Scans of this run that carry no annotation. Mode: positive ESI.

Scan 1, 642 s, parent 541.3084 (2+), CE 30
S [> 20 %] at m/z 89.0598 110.0363 133.0860 193.0497 281.1021.
M [5–20 %] at m/z 87.0442 88.0231 103.0390 110.5380 149.0235 177.1122 237.0758 317.1602 325.1287 339.1726 347.6863 369.1545 369.6988 413.1805 524.2831 532.7958 533.2965.

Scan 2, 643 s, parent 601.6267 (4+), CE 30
S [> 20 %] at m/z 177.1121 199.1252 221.1385 229.6518 243.1514 251.6645 265.1644.
M [5–20 %] at m/z 168.1070 175.0966 178.1153 207.6389 221.6404 270.8400 273.6776 283.1751 285.5160 295.6913 299.1395 300.1912 309.1913 327.2015 353.2171.

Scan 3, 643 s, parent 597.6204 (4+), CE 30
S [> 20 %] at m/z 177.1121 199.1252 221.1386 229.6519 237.0759 243.1516 251.6646 265.1649.
M [5–20 %] at m/z 168.1068 175.0965 193.0494 207.6388 221.6403 256.1644 270.8399 273.6776 283.1749 285.5156 300.1912 309.1909 327.2017 353.2169.

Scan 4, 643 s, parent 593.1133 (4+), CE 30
S [> 20 %] at m/z 177.1123 199.1254 221.1387 243.1518 265.1648.
M [5–20 %] at m/z 164.1044 168.1069 175.0965 177.6139 190.1203 193.0497 199.6273 221.6405 229.6520 237.0762 238.0794 251.6651 270.8408 283.1753 285.5154 309.1914 327.2018.

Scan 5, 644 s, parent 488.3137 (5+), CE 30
S [> 20 %] at m/z 177.1123 199.1254 221.1386 243.1514.
M [5–20 %] at m/z 168.1070 178.1159 207.6384 221.6403 229.6525 251.6650 265.1646 270.8399 273.6779 283.1756 285.5163 295.6914 300.1910 300.5260 317.7042 353.2184 547.3344 564.3586.

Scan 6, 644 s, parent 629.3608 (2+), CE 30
S [> 20 %] at m/z 89.0598 133.0859 193.0496 237.0759.
M [5–20 %] at m/z 87.0442 110.0363 149.0235 177.1122 194.0529 238.0792 281.1024 620.8487 629.3620 1004.6201.
W [≤ 5 %] at m/z 88.0232 102.0676 221.1387 229.6523 325.1281 369.1546 611.8436 621.3498.

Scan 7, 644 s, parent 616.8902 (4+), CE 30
S [> 20 %] at m/z 177.1122 199.1254 221.1388 229.6520 243.1519 251.6650 608.6289 612.6356 612.8852 613.1357.
M [5–20 %] at m/z 207.6388 265.1651 270.8406 273.6780 285.5150 295.6920 300.1916 305.8668 608.3801 608.8811 613.3887 616.8917.

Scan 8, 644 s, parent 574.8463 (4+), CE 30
S [> 20 %] at m/z 177.1121 199.1252 221.1387 237.0760 243.1516.
M [5–20 %] at m/z 168.1068 175.0967 190.1203 191.0914 193.0495 199.6267 206.1152 219.1231 221.6406 229.6521 235.1174 243.6524 251.6653 265.1649 281.1019 283.1739 353.2177.

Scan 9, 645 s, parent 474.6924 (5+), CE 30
S [> 20 %] at m/z 177.1122 199.1255 221.1388 243.1513.
M [5–20 %] at m/z 164.1046 168.1063 175.0966 175.6127 177.6136 190.1195 193.0487 199.6268 221.6402 229.6515 237.0762 250.4900 265.0708 265.1644 283.1757 327.2011 371.2298 415.2566.

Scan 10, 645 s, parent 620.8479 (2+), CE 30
S [> 20 %] at m/z 89.0598 110.0363 133.0859 193.0496 237.0759.
M [5–20 %] at m/z 87.0442 117.0547 149.0234 177.1122 221.1385 238.0792 281.1021 1004.6216.
W [≤ 5 %] at m/z 88.0232 102.0676 194.0530 199.1250 325.1288 369.1549.

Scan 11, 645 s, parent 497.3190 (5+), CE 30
S [> 20 %] at m/z 177.1122 199.1253 221.1387 243.1516.
M [5–20 %] at m/z 175.0966 199.6269 207.6388 221.6406 229.6517 251.6650 265.1647 270.8401 273.6773 283.1752 285.5156 295.6916 300.1912 314.8669 317.7047 490.3102 490.5108 591.3627.

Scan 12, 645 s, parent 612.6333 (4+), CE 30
S [> 20 %] at m/z 177.1122 193.0497 221.1386 237.0760.
M [5–20 %] at m/z 175.0967 199.1254 207.6388 221.6402 229.6521 238.0794 243.1519 251.6648 265.1651 273.6779 281.1024 283.1750 285.5157 295.6914 300.1913 327.2013 353.2171.
W [≤ 5 %] at m/z 168.1069.

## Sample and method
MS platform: Thermo Scientific Q Exactive Plus
